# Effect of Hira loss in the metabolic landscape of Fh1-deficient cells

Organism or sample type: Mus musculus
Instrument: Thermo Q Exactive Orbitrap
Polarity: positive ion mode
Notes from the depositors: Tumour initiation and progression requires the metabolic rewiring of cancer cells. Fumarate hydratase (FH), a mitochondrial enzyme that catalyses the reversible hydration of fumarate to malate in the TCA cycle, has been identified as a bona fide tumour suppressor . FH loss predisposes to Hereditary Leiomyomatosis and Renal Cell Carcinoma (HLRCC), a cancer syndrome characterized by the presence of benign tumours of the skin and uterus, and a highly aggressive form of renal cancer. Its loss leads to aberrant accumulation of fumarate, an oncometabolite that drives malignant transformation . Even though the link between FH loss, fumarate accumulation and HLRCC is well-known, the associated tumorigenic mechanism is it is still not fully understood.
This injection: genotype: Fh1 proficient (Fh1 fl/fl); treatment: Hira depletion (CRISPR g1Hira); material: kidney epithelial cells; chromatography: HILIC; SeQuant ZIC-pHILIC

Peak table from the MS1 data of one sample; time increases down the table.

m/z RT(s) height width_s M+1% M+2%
88.076 1338 2.2e6 33 - -
214.253 1338 3.6e5 58 - -
242.284 1340 2.4e5 58 - -
79.021 1343 2.1e6 6 - -
139.050 1346 3.1e5 9 - -
98.983 1354 4.5e5 6 - -
212.112 1354 2.4e5 14 - -
79.021 1357 2.2e6 8 - -
79.021 1364 2.8e6 8 - -
88.076 1364 2.0e6 18 - -
139.050 1365 3.2e5 19 - -
79.021 1369 2.7e6 19 - -
228.268 1369 2.3e6 22 18 -
304.299 1369 6.0e5 37 - -
212.078 1378 2.4e5 26 - -
98.983 1383 3.7e5 5 - -
88.076 1388 1.8e6 22 - -
186.222 1391 1.8e6 111 - -
98.984 1391 5.9e5 7 - -
139.050 1391 4.9e5 26 - -
212.112 1391 2.3e5 44 - -
187.225 1396 2.4e5 80 - -
212.078 1396 2.3e5 9 - -
406.202 1398 2.1e6 79 28 -
79.021 1406 2.6e6 25 - -
212.078 1416 2.6e5 44 - -
224.185 1426 2.9e5 175 - -
88.076 1431 2.1e6 19 - -
90.091 1432 2.0e6 163 4 -
98.984 1434 3.3e5 5 - -
125.071 1443 2.8e6 179 - -
79.021 1448 2.4e6 14 - -
130.159 1448 1.1e6 58 - -
98.983 1454 3.9e5 6 - -
79.021 1464 2.1e6 8 - -
79.021 1472 2.2e6 9 - -
213.094 1476 7.6e5 172 - -
79.021 1480 2.4e6 20 - -
90.091 1485 1.6e6 13 - -
98.984 1493 4.4e5 7 - -
